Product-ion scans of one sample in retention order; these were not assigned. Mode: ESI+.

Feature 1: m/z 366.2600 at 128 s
>60%:
349.423
25-60%:
279.281, 348.279
5-25%:
250.100, 263.163, 268.328, 280.949, 296.294, 302.984, 306.980, 308.108, 309.118, 330.331, 338.998

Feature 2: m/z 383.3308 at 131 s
>60%:
284.843, 365.228, 383.329
5-25%:
157.046, 163.128, 191.160, 199.155, 239.194, 262.882, 271.212, 299.145, 322.927, 325.158, 366.233

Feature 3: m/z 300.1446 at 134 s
>60%:
282.261, 283.145
25-60%:
239.056, 240.227, 240.942, 263.973
5-25%:
167.956, 180.999, 184.173, 213.183, 226.274, 256.039, 259.062, 265.075

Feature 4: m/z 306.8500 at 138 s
>60%:
164.921
25-60%:
306.852
5-25%:
121.028, 213.055

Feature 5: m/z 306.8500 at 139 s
>60%:
289.283
5-25%:
109.044, 147.176, 180.070, 191.194, 193.031, 207.152, 247.190, 249.158, 251.045, 264.977, 266.019, 288.250, 290.263

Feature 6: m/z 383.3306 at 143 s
>60%:
365.299
5-25%:
107.139, 175.143, 211.181, 239.240, 247.284, 285.143, 323.167, 325.346, 355.365, 366.379
<5%:
121.109, 309.315, 347.340

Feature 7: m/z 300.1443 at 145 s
>60%:
282.197, 283.246
5-25%:
133.090, 168.098, 188.166, 200.087, 215.260, 233.244, 240.164, 241.065, 241.902, 264.271, 265.199, 268.826

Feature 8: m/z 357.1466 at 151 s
>60%:
339.252
25-60%:
181.079, 265.304, 274.999, 283.290, 297.020, 297.766
5-25%:
163.204, 220.975, 243.122, 269.320, 270.271, 272.977, 299.328

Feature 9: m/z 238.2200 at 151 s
>60%:
238.217
<5%:
109.065, 123.080, 130.123, 180.138, 196.169

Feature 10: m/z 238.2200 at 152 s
>60%:
180.168, 220.195
25-60%:
196.220, 197.041, 221.220
5-25%:
81.072, 124.037, 138.017, 164.133, 168.185, 170.835, 178.008, 210.249, 214.896

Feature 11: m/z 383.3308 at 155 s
>60%:
365.306
5-25%:
156.987, 163.034, 171.131, 175.164, 243.264, 247.197, 253.281, 271.264, 285.113, 300.986, 320.095, 323.084, 366.253

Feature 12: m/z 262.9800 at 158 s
>60%:
132.172, 245.149
25-60%:
105.074
5-25%:
121.046, 129.025, 149.119, 181.017, 204.965
<5%:
123.091, 163.149, 165.054, 179.180, 202.911

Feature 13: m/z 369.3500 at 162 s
>60%:
243.215, 287.107
25-60%:
135.062, 147.177, 161.067, 175.213, 189.168, 203.189, 229.291, 233.238, 257.273, 259.272, 273.300
5-25%:
245.242

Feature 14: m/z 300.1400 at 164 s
>60%:
282.279, 283.194
5-25%:
115.996, 145.111, 190.988, 204.989, 218.237, 223.122, 226.134, 238.221, 254.177, 264.136, 268.141, 276.979

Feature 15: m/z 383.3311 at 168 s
>60%:
365.289
5-25%:
157.138, 161.151, 163.134, 175.169, 213.242, 247.270, 271.206, 281.308, 285.190, 300.964, 323.220, 325.308, 366.353

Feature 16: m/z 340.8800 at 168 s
>60%:
128.954
25-60%:
234.918
5-25%:
340.881

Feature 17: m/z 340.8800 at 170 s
>60%:
281.157, 323.257
25-60%:
182.168, 205.162, 219.171, 228.233, 238.277, 259.091, 267.326, 295.940, 297.128, 322.227
5-25%:
231.268, 277.112

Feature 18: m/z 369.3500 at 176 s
>60%:
243.283, 287.206
25-60%:
135.079, 147.095, 149.094, 189.233, 203.251, 215.246, 233.193, 247.221, 273.318
5-25%:
163.119, 175.148, 219.269

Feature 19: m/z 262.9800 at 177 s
>60%:
132.133
25-60%:
104.953
5-25%:
203.177, 204.922, 221.004, 245.277
<5%:
164.875

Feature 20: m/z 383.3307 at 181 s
>60%:
365.294
5-25%:
157.058, 171.149, 175.192, 199.027, 247.149, 253.228, 313.039, 323.121, 325.231, 348.250, 366.384
<5%:
213.134, 229.215

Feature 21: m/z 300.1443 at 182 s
>60%:
282.207
25-60%:
283.194
5-25%:
124.167, 170.183, 203.191, 210.951, 240.014, 240.818, 242.011, 254.263, 256.287, 258.120, 258.962, 264.119

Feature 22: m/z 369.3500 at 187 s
>60%:
203.215, 233.239, 243.172, 257.261, 259.177, 287.225
25-60%:
147.062, 149.100, 161.072, 189.173, 215.202, 219.230, 229.276, 273.172

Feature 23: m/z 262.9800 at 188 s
>60%:
132.124
25-60%:
105.054, 245.225
5-25%:
128.934, 165.135, 181.005
<5%:
203.205, 231.115

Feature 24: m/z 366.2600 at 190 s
>60%:
348.254, 349.323
25-60%:
279.103, 280.976
5-25%:
240.206, 285.014, 295.024, 296.350, 306.300, 307.684, 321.018, 323.330, 329.996, 332.048

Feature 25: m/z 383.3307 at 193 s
>60%:
365.247
5-25%:
145.006, 157.171, 163.120, 175.131, 177.145, 187.216, 253.264, 271.190, 300.904, 323.012, 323.922, 325.196, 366.175

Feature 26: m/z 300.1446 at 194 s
>60%:
282.241, 283.155
25-60%:
241.211
5-25%:
165.054, 172.172, 199.066, 213.100, 215.267, 240.147, 242.080, 258.283, 259.155
<5%:
179.080, 186.163

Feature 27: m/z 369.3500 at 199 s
>60%:
161.132, 233.225, 243.254, 259.302, 287.164
25-60%:
135.046, 147.119, 189.212, 215.202, 217.184, 229.249, 257.190, 273.297, 351.252

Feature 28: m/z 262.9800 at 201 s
>60%:
132.088, 245.131
25-60%:
105.006
5-25%:
171.129, 181.027, 186.894, 203.107, 246.057
<5%:
161.014, 189.078, 213.117, 222.011, 227.107

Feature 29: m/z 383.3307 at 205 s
>60%:
365.297
5-25%:
157.152, 163.164, 191.200, 213.243, 219.258, 239.245, 247.284, 267.206, 301.144, 323.076, 324.107, 341.223, 366.225

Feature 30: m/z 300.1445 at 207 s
>60%:
283.172
25-60%:
282.160
5-25%:
97.076, 210.156, 227.055, 241.012, 242.188, 254.094, 255.082, 264.178, 265.215, 268.150, 272.155, 275.963

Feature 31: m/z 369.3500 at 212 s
>60%:
233.231, 243.253, 257.242, 287.127
25-60%:
135.104, 147.082, 161.129, 175.215, 189.174, 203.123, 215.130, 219.235, 259.248, 351.203

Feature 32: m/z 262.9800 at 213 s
>60%:
132.088
25-60%:
104.980, 245.261
5-25%:
109.086, 165.146, 181.078, 205.050, 217.277, 219.223
<5%:
123.125

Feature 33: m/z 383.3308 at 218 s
>60%:
365.287
5-25%:
157.082, 175.118, 189.155, 191.217, 247.245, 253.182, 271.199, 287.086, 298.971, 300.995, 303.284, 322.957, 366.247

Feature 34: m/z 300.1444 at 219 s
>60%:
282.327, 283.164
25-60%:
241.082
5-25%:
155.924, 166.127, 188.111, 192.135, 197.245, 200.079, 212.062, 240.149, 242.034, 255.238, 257.945

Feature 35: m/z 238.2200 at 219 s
>60%:
238.217
<5%:
109.065, 123.081, 180.138, 196.169

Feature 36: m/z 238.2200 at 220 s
>60%:
220.206
25-60%:
178.033, 197.064
5-25%:
81.030, 107.137, 138.108, 156.131, 156.921, 168.166, 181.141, 202.187, 214.865, 216.132, 221.196

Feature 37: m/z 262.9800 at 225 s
>60%:
132.115
25-60%:
105.022, 245.140
5-25%:
165.023, 179.133, 181.021, 192.104, 204.137, 219.126, 221.132, 235.240
<5%:
128.991, 182.198, 202.195

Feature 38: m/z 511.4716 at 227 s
>60%:
311.206
25-60%:
329.206
5-25%:
111.042, 129.003, 368.942, 371.083, 426.928, 428.920, 430.087, 451.055, 453.105, 502.947
<5%:
466.937, 493.133

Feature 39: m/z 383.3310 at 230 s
>60%:
365.287
5-25%:
157.173, 175.076, 239.169, 243.162, 247.251, 253.288, 285.133, 301.010, 309.290, 323.182, 325.345, 340.872, 366.258

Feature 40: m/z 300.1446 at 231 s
>60%:
283.253
5-25%:
144.101, 168.141, 170.126, 207.107, 222.163, 237.054, 240.029, 240.888, 242.158, 252.290, 258.286, 259.051, 284.102

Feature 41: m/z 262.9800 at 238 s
>60%:
132.115
25-60%:
104.998, 245.157
5-25%:
109.126, 164.959, 181.071, 204.931, 217.186, 219.136
<5%:
146.183, 227.078

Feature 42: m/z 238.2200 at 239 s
>60%:
81.074, 178.129, 180.203, 196.217, 196.975, 220.213, 221.258
25-60%:
112.116, 201.998
5-25%:
109.054, 152.164, 154.148, 193.145, 209.183

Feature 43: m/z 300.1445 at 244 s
>60%:
282.196, 283.210
25-60%:
240.088, 258.067, 264.308
5-25%:
139.157, 158.107, 168.025, 172.169, 214.945, 239.156, 241.165, 265.131, 281.263

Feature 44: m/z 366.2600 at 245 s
>60%:
279.247
25-60%:
281.022, 282.170, 306.351, 331.323
5-25%:
198.003, 245.070, 248.039, 251.029, 307.047, 307.904, 309.043, 316.289, 335.331

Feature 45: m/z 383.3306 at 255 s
>60%:
365.283
5-25%:
149.184, 157.127, 175.178, 199.237, 239.266, 247.222, 253.170, 271.102, 285.067, 299.070, 322.994, 324.946, 366.300

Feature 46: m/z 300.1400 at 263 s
>60%:
282.214
25-60%:
283.189
5-25%:
185.045, 241.247, 242.197, 242.937, 255.943, 256.901, 258.061, 259.024, 268.122, 270.338, 272.203, 278.278

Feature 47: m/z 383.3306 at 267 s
>60%:
365.273
5-25%:
157.057, 163.097, 175.051, 239.184, 245.282, 247.266, 271.267, 298.206, 298.938, 320.131, 322.885, 324.852
<5%:
285.128

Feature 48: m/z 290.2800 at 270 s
>60%:
273.166
25-60%:
272.234
5-25%:
97.064, 169.087, 175.014, 191.870, 216.954, 227.177, 231.152, 232.021, 245.108, 247.091, 248.197, 274.021

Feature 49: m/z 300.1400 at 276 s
>60%:
282.308
25-60%:
283.220
5-25%:
165.044, 198.021, 200.169, 213.034, 214.924, 226.071, 242.172, 254.311, 256.085, 258.904, 264.130, 265.319

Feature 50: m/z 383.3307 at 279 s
>60%:
365.241
5-25%:
156.973, 163.207, 185.116, 191.055, 247.260, 253.227, 271.287, 273.287, 298.260, 299.075, 322.983, 325.068, 366.263

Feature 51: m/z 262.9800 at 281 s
>60%:
132.079
25-60%:
245.289
5-25%:
105.045
<5%:
204.886

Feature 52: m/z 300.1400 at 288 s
>60%:
283.213
25-60%:
282.213
5-25%:
169.185, 199.154, 230.151, 241.101, 257.078, 264.182, 276.879
<5%:
166.093, 168.028, 243.171, 265.278

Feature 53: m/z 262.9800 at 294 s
>60%:
132.152
5-25%:
105.081, 133.071, 217.191, 245.273

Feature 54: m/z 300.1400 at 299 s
>60%:
282.234, 283.256
25-60%:
241.096
5-25%:
108.053, 169.153, 170.145, 174.147, 196.841, 241.938, 255.081, 255.985, 262.224, 265.232, 272.994

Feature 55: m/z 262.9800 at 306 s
>60%:
105.091, 244.272
25-60%:
128.951, 165.203, 173.126, 181.111, 235.137
5-25%:
109.089, 111.111, 136.101, 175.119, 202.253, 205.046, 220.175

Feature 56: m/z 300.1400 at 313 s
>60%:
282.227, 283.317
25-60%:
240.292
5-25%:
139.027, 157.837, 168.029, 200.133, 213.266, 241.164, 242.152, 242.826, 254.270, 259.022, 264.194

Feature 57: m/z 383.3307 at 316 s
>60%:
365.263
5-25%:
157.055, 175.200, 239.256, 245.180, 247.292, 271.266, 299.023, 309.341, 323.167, 325.141, 339.151, 355.373, 366.274

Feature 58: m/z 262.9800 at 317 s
>60%:
132.157
25-60%:
245.270
5-25%:
105.014, 161.146, 181.086, 203.229, 205.019
<5%:
246.145

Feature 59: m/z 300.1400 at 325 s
>60%:
282.167
25-60%:
283.209
5-25%:
100.132, 119.134, 142.060, 219.162, 240.267, 257.245, 264.186, 268.293, 269.186
<5%:
218.218, 222.215, 242.103

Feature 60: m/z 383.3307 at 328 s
>60%:
365.234
5-25%:
157.076, 175.123, 211.167, 247.231, 253.162, 271.226, 299.111, 301.043, 323.068, 325.075, 339.307, 347.001, 366.163

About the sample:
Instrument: LTQ Velos ETD
Run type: blank
Method: LC-MS/MS lipidomics positive mode
Title: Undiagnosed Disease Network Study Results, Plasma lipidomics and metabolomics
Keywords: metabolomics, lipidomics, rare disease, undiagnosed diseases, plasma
